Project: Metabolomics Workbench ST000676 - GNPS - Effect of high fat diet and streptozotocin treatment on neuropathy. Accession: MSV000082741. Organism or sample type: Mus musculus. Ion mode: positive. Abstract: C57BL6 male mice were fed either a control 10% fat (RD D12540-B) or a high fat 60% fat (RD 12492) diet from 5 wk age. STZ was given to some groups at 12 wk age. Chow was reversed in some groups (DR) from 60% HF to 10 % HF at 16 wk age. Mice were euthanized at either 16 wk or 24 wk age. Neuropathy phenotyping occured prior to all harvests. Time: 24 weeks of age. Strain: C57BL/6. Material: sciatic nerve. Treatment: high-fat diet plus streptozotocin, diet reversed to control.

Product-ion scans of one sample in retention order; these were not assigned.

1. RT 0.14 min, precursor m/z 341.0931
mz,intensity
341.0884,999
152.0598,52
229.0391,48
59.0625,35
214.9530,32
296.9518,31
228.0919,30
165.0679,30
167.0806,28
324.2091,26
236.9390,21
280.9802,20
280.9127,20
215.0199,19

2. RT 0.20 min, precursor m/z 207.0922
mz,intensity
151.0254,999
189.0845,610
165.9487,381
165.9618,317
190.1112,272
190.0853,272
148.1068,270
165.0735,253
150.0287,181
124.0801,165
119.0840,108
104.9884,101
147.0169,60
137.0720,58

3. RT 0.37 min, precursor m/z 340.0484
mz,intensity
179.0399,999
177.0432,348
181.0372,342
287.0448,172
88.0637,117
71.0381,107
285.0480,88
232.0423,79
340.0477,62
90.0602,57
234.0426,54
73.0353,54
196.0665,50
143.0629,31

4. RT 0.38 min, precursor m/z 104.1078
mz,intensity
104.1065,999
60.0829,399
58.0677,298
59.0759,27

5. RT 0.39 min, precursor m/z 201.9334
mz,intensity
201.9337,999
142.9945,166
185.1191,42
136.9390,36
60.0848,10
167.1078,8

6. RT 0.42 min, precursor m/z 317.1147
mz,intensity
136.9401,999
218.9429,409
234.9174,232
317.1134,73

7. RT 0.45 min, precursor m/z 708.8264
mz,intensity
610.8514,999
512.8729,812
708.8255,809
332.8938,605
316.9189,494
234.9161,449
414.8961,435
528.8472,159
136.9392,156
218.9407,124
430.8733,88

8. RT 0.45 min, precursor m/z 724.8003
mz,intensity
626.8223,999
528.8465,827
332.8925,791
724.7941,678
234.9163,406
430.8691,227
136.9389,89

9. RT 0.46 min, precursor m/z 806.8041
mz,intensity
806.7988,999
610.8474,601
332.8924,478
512.8680,431
626.8220,272
708.8275,228
316.9193,227
414.8956,226
528.8458,222
234.9152,198
430.8678,82
136.9395,46
218.9399,41

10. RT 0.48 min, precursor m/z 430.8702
mz,intensity
234.9171,999
332.8952,944
136.9397,745
430.8734,298

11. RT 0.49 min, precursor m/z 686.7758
mz,intensity
392.9066,999
425.1284,828
626.7374,652
490.8775,542
425.1506,507
409.1538,503
588.8454,462
588.8090,462
292.8778,403
310.8517,320
490.8170,301
409.1722,275
176.8739,248
356.8531,240

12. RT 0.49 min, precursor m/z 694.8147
mz,intensity
438.9866,999
634.9489,715
634.9288,694
234.9173,611
332.8947,592
634.8168,562
425.1332,452
341.0066,400
176.8736,376
596.8563,356
536.9703,338
536.8464,304
579.5209,302
425.1509,299

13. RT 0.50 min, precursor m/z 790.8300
mz,intensity
605.5447,999
387.1786,109
404.2115,60
388.1828,31

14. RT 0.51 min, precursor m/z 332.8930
mz,intensity
136.9399,999
234.9168,845
332.8951,333

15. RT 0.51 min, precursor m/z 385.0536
mz,intensity
385.0539,999
136.9398,288
303.0473,209
325.0307,192
303.1037,133
303.0619,78
367.3313,70
287.0806,63
286.9361,55
317.1172,37
234.9207,36
302.9021,35
368.2621,35
237.0886,32

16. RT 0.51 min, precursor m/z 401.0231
mz,intensity
136.9401,999
341.0074,621
319.1004,497
303.0522,422
303.0981,247
345.1505,164
316.9194,158
303.1229,148
302.9058,146
218.9467,144
318.9118,128
220.9396,118
138.9349,111
302.9494,102

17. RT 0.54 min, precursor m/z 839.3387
mz,intensity
453.1664,999
425.1355,554
839.3384,134

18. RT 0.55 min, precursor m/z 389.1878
mz,intensity
389.1858,999
105.0703,325
106.0737,216
121.0629,52
122.0682,47
107.0802,46
372.2351,36
119.0466,26
282.1107,25
129.0586,21
329.1840,20
269.1298,19
121.0898,18
348.0861,17

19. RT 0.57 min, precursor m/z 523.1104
mz,intensity
425.1380,999
523.1100,152
455.1690,66

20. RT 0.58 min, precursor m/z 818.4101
mz,intensity
415.2107,999
432.2376,556
818.4080,330
387.1793,288
404.2061,193
119.0857,99
281.1383,56

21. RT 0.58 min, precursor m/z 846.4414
mz,intensity
415.2103,999
432.2366,613
846.4391,221
119.0857,140
281.1381,135
135.0805,54
397.2009,47
295.1176,45

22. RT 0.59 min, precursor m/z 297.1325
mz,intensity
133.0645,999
297.1353,790
149.0240,622
150.0270,490
280.1620,260
206.0882,159
279.2308,153
279.1280,144
105.0729,111
151.0736,59
205.0825,57
205.0954,36
121.0340,34

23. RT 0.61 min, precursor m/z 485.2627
mz,intensity
485.2633,999
71.0627,350
425.1329,57
133.0892,41
468.3603,33
185.0157,22
453.1812,21
283.1762,18
124.9915,17
365.1033,16
284.1862,13
284.1657,11

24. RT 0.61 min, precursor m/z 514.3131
mz,intensity
514.3149,999
100.1140,154
415.2114,109
454.1610,70
119.0865,55
135.0819,12
83.0874,9
281.1333,9
185.0138,8
456.1786,8
260.0699,8
99.0938,7
438.1934,7
124.9904,6

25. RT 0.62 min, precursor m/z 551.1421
mz,intensity
453.1675,999
551.1391,151

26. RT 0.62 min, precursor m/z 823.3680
mz,intensity
437.1934,999
823.3623,401
409.1625,234
453.1665,43

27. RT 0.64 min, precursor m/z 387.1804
mz,intensity
387.1844,999
105.0707,607
331.1288,363
121.0650,116
175.0147,106
267.1235,48
275.0680,32
281.1034,27
119.0499,21
231.0764,21
147.0652,20
93.0712,19

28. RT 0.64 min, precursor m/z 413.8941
mz,intensity
279.1160,999
119.0870,653
133.0695,345
396.2076,298
133.0604,259
88.1190,211
263.1237,182
397.1986,149
134.0717,87

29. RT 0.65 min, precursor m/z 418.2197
mz,intensity
418.2202,999
119.0855,494
120.0889,471
121.0923,116
135.0800,44
136.0839,34
122.0977,22
137.0878,19
401.2172,17
383.2152,17
284.1476,16

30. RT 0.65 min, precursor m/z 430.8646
mz,intensity
297.1339,999
133.0649,925
279.1254,280
415.2128,201
119.0863,120
413.1972,107
414.1964,78
280.1305,49
120.0896,39
297.1691,36
151.0738,36
147.0619,36
395.3293,33
111.0425,33

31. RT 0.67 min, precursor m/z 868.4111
mz,intensity
453.1665,999
454.1708,896

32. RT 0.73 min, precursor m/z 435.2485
mz,intensity
418.2212,999
435.2465,239
119.0859,229
120.0891,210
135.0802,82
136.0840,80
121.0927,63
417.2191,51
283.1450,44
284.1474,42
137.0863,37

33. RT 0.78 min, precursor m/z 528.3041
mz,intensity
415.2112,999
528.3043,760
119.0857,385
468.1302,355
454.1690,163
327.1997,147
135.0784,128
112.8952,98
281.1404,78
511.3835,78
468.1784,71
493.3615,50
260.0067,49
248.0259,47

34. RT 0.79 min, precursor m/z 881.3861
mz,intensity
467.1825,999
881.3815,306
453.1647,286

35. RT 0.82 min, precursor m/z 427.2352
mz,intensity
427.2346,999
59.0625,188
410.3199,23
325.1833,11
133.0885,10
349.1483,8
344.9860,7
283.1758,7
410.3946,6
409.3345,6
348.7647,6

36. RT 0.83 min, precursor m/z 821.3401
mz,intensity
453.1657,999
437.1922,472
407.1823,438

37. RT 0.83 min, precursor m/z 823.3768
mz,intensity
437.1928,999
823.3746,776
409.1693,348
455.1703,94
453.1630,68
454.1700,44
439.2049,32

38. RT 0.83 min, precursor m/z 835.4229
mz,intensity
421.2180,999
835.4114,792
437.1920,326
420.1981,49

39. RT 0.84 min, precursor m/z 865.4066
mz,intensity
451.2075,999
865.3983,628
453.1678,421
451.1484,212
437.1916,196

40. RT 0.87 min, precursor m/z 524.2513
mz,intensity
451.1657,999
524.2563,270
395.1025,152
331.1316,98
507.2295,89
387.1937,75
433.1545,74
377.0936,46

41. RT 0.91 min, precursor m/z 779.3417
mz,intensity
437.1916,999
365.1363,619
779.3395,401

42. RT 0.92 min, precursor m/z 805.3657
mz,intensity
437.1945,999
805.3726,574
391.1862,232
407.1830,96
421.2203,37

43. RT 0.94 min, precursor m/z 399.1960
mz,intensity
343.1315,999
399.1964,760
119.0856,198
287.0666,174
227.0444,109
317.1166,107
235.1463,72
283.1090,56
338.9666,36
175.0185,34
83.0497,30

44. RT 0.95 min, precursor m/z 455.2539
mz,intensity
455.2525,999
59.0630,321
283.2881,10

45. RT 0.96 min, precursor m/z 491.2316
mz,intensity
491.2310,999
59.0625,170
393.0675,24
431.2530,18
409.1650,13
456.2484,11
431.1027,10
119.0831,10
489.6624,8
431.1958,8
348.8545,7
339.1812,7
280.1332,6
229.0626,6

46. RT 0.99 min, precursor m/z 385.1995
mz,intensity
133.0652,999
251.1253,697
385.2016,208
235.1321,54

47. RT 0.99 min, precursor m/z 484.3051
mz,intensity
484.3047,999
88.1128,340
327.1997,59
467.3551,27
425.2056,21
88.0795,20
383.3326,13
467.3724,13
133.0863,13
119.0845,11

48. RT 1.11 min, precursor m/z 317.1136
mz,intensity
317.1144,999
282.2515,414
300.2635,235
264.2398,73
281.2490,62
256.9667,49
246.2271,48
254.2541,40
299.2558,40
141.1285,24
236.2503,19
282.1773,18
81.0713,18
57.0730,17

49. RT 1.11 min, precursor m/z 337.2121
mz,intensity
337.2137,999
59.0631,600
133.0664,115
187.1133,58
279.0955,40
159.1195,34
216.9472,27
142.0800,27
119.0855,21

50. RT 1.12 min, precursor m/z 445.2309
mz,intensity
59.0634,999
399.2467,193
428.2693,123
427.3293,123
396.1888,118
386.2222,117
338.9187,109
325.1957,107
302.9206,103
428.2181,92
428.2415,92
426.8407,92
400.2404,89
400.2582,89

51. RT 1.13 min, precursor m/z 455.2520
mz,intensity
455.2530,999
59.0631,323
337.2054,16
395.1080,12
453.7312,11

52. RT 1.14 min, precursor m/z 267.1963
mz,intensity
98.9844,999
211.1096,289
155.0457,288
164.9533,69
80.9747,36
249.1488,35
133.0624,32

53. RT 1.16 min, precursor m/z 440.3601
mz,intensity
423.3313,999
283.1781,453
133.0863,122
89.0601,110
177.1128,109
119.0874,70
185.1899,50
88.1129,42
135.1171,37
423.2200,36
229.2201,35
221.1367,31
85.1022,30

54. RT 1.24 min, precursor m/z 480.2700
mz,intensity
339.2521,999
480.2679,736
308.2938,151
463.2250,131
337.2785,51
420.1833,44
471.8168,42
420.2077,36
280.2524,34

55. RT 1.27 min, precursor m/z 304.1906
mz,intensity
135.0805,999
304.1864,741
287.1605,372
193.1196,258
113.0594,229
107.0495,207
212.2338,149
287.2139,148
287.2283,144
262.9838,142
111.1177,122
269.2169,119
231.0792,119
199.1724,104

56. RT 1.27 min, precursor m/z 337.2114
mz,intensity
59.0631,999
337.2113,664
279.0926,52
133.0662,47

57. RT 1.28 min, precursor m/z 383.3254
mz,intensity
383.3309,999
301.1418,477
133.0645,175
249.1106,128
231.1028,113
351.2594,37
233.1225,32
159.1162,30
187.1132,29
365.3159,28
157.1014,24
161.1001,19
322.9997,18
366.3807,16

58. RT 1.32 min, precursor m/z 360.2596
mz,intensity
163.0757,999
301.1381,452
343.1505,254
122.0280,213
325.2711,206
343.2869,159
105.0331,125
279.2251,125
319.1679,121
279.1965,113
311.2135,110
88.1135,105
302.1446,99
325.2253,90

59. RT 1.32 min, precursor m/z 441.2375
mz,intensity
59.0629,999
348.7135,675
340.2063,430
133.0843,323
423.3461,264
119.0881,240
177.1133,232
89.0577,208
300.2664,191
424.3253,151
422.8787,151
381.1826,107
380.9546,107
359.1174,104

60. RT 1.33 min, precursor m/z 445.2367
mz,intensity
445.2381,999
59.0622,145
428.3110,38
428.2177,38
427.2756,23
363.1976,22
301.1536,20
280.9710,19
296.9908,15
427.3106,12
328.2281,10
428.2375,6

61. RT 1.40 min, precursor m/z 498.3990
mz,intensity
498.3935,999
327.2001,213
481.3698,161
133.0857,49
89.0615,31
372.9714,24
177.1095,24
184.0756,22
287.2610,16
185.0798,14
437.1663,13
481.2338,12
221.1273,11
283.1686,10

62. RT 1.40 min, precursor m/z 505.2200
mz,intensity
505.2264,999
488.2145,129
59.0633,117
384.9309,50
364.2820,44
363.2849,27
362.2808,21
88.1134,20
298.1378,19
283.2862,18
488.1849,16
487.2934,16
446.2473,15
432.1328,15

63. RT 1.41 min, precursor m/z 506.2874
mz,intensity
489.2253,999
506.2799,836
365.2668,747
105.0689,147
249.1090,122
369.1797,59
119.0475,48
383.1443,47
448.3378,38

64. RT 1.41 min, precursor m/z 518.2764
mz,intensity
88.1121,999
459.2488,426
427.1980,229
313.2686,184
146.9833,137
501.3688,110
119.0827,95
398.1938,92
415.2232,88
501.2766,76
103.0920,69
416.2156,50
412.7473,50
104.1090,31

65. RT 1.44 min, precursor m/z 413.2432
mz,intensity
59.0637,999
85.0302,511
353.1583,311
119.0851,291
301.1470,287
352.9710,226
133.0648,215
266.0627,147
377.3176,146
353.2740,142
86.0307,135
189.0129,135
396.3445,120
363.3062,115

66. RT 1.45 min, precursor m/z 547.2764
mz,intensity
547.2743,999
530.3795,143
59.0629,67
119.0856,62
184.0725,56
383.1383,28
404.2354,25
291.2299,23
417.1596,21
529.3853,16
133.0886,15
427.1721,15
247.2021,13
403.2267,12

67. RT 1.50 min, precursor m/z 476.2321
mz,intensity
431.1748,999
476.2367,424
433.2392,165
313.2749,112
441.3380,79
459.2622,75
459.3008,65
133.0940,57
375.1066,53
164.0110,41
59.0625,36
119.0929,36
274.1829,35
177.1112,34

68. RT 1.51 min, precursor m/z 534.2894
mz,intensity
534.2895,999
489.2261,137
475.2202,125
249.1070,53
369.1733,36
517.2186,26
105.0716,25
474.2057,17
162.9545,14
517.3389,12
88.1138,11
313.2771,11
517.2625,11
413.1682,11

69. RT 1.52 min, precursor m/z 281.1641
mz,intensity
151.0278,999
150.0264,757
149.0228,618
281.1649,302
207.0889,181
206.0888,70
121.0266,44
123.0322,38
263.2323,37
205.0848,33

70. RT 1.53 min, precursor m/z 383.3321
mz,intensity
383.3286,999
301.1399,415
249.1515,40
119.0871,39
282.1364,29
81.0719,14
107.0529,13

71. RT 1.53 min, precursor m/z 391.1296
mz,intensity
149.0231,999
391.1299,532
167.0341,129
350.1689,70
279.1563,67
261.1546,60
71.0855,33
57.0749,33

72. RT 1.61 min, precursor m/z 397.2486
mz,intensity
397.2474,999
59.0627,393
133.0659,68
263.1347,67
119.0849,66
361.3065,63
119.0241,27
379.1860,24
149.0939,23
304.7026,22
107.0871,21
207.0991,18
339.1340,15
119.0326,14

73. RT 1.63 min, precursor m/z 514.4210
mz,intensity
514.4220,999
329.2102,171
328.2070,112
497.3992,85
327.2031,62
133.0857,43
89.0617,31
134.0892,26
178.1167,23
177.1120,18
415.2103,18
119.0856,18
469.2508,17
221.1442,14

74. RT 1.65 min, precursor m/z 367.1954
mz,intensity
88.1129,999
367.1941,867
89.1153,330
280.0982,57
279.1672,32
349.3089,30

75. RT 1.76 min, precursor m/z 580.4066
mz,intensity
522.3555,999
580.4095,187
184.0727,159
504.3469,53
301.1391,51
302.1427,49

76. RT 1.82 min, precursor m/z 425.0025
mz,intensity
239.1495,999
408.3399,467
240.1515,342
407.3357,292
133.0856,275
89.0610,138
177.1132,68
134.0895,67
178.1157,38

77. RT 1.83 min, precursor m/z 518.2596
mz,intensity
459.2487,999
457.2037,582
475.2198,123
104.1075,90
313.2709,77
321.2077,44
146.9805,35

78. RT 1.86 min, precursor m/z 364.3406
mz,intensity
364.3385,999
347.1704,319
252.0575,154
196.1280,151
323.2368,107
195.1249,101
329.2685,95
156.1379,70
347.2568,55
311.2449,52
244.1239,46
151.0953,46
347.3027,42
141.0878,35

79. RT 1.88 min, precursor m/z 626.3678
mz,intensity
542.3239,999
544.3411,506
590.3425,255
608.3560,198
485.2638,180
572.3369,163
463.2236,135
566.3132,119
122.0603,48
188.0903,46
464.3076,35
220.0343,33
513.2207,30

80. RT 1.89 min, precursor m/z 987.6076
mz,intensity
987.6019,999
480.3080,279
508.3037,161
367.2840,122
339.2906,42
462.2978,40

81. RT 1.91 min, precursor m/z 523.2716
mz,intensity
184.0733,999
505.3467,571
523.2652,422
185.0763,273
104.1074,216
59.0622,100
105.1107,52
521.7036,51
124.9992,48
446.2782,41
340.2858,38
86.0963,34

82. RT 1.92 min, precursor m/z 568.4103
mz,intensity
510.3544,999
184.0721,222
568.4104,178
492.3388,38

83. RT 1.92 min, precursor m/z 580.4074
mz,intensity
522.3547,999
580.4056,172
184.0722,87
301.1402,81
302.1431,71
504.3468,46

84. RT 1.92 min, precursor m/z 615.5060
mz,intensity
416.2568,999
415.2530,791
133.0865,280
598.4611,215
177.1118,166
89.0606,120
134.0881,65
613.5152,55
178.1165,53
221.1365,49
371.2289,43
372.2318,42

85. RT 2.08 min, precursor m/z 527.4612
mz,intensity
328.2051,999
327.2019,833
510.4066,432
510.1868,373
133.0858,335
89.0603,171
177.1116,139
134.0887,92
454.1311,81
178.1153,74
221.1376,48
283.1741,43
284.1780,34
90.0635,31

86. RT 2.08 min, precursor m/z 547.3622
mz,intensity
547.3603,999
59.0629,371
545.5099,20
433.1512,15

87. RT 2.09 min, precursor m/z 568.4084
mz,intensity
510.3552,999
568.4067,186
184.0730,114
492.3439,58

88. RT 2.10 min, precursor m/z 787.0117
mz,intensity
532.3388,999
787.0096,305
473.2625,170
510.3524,97
533.3389,80
511.3708,42
510.3741,39

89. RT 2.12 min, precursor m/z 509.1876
mz,intensity
509.1836,999
453.1228,226
368.2872,160
492.2253,119
223.0526,101
379.0963,76
397.0649,65
436.1567,60
380.0963,58
321.0289,38
104.1070,38
335.1770,37
271.2099,31
159.0818,26

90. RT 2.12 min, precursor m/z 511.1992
mz,intensity
184.0739,999
511.2008,588
493.3489,574
185.0765,267
104.1078,223
455.1356,211
105.1097,64
328.2934,61
125.0006,52
492.3481,51
86.0978,35

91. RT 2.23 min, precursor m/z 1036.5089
mz,intensity
531.2744,999
1036.5074,759
548.2969,507
506.3639,93
397.2010,57
411.1792,31
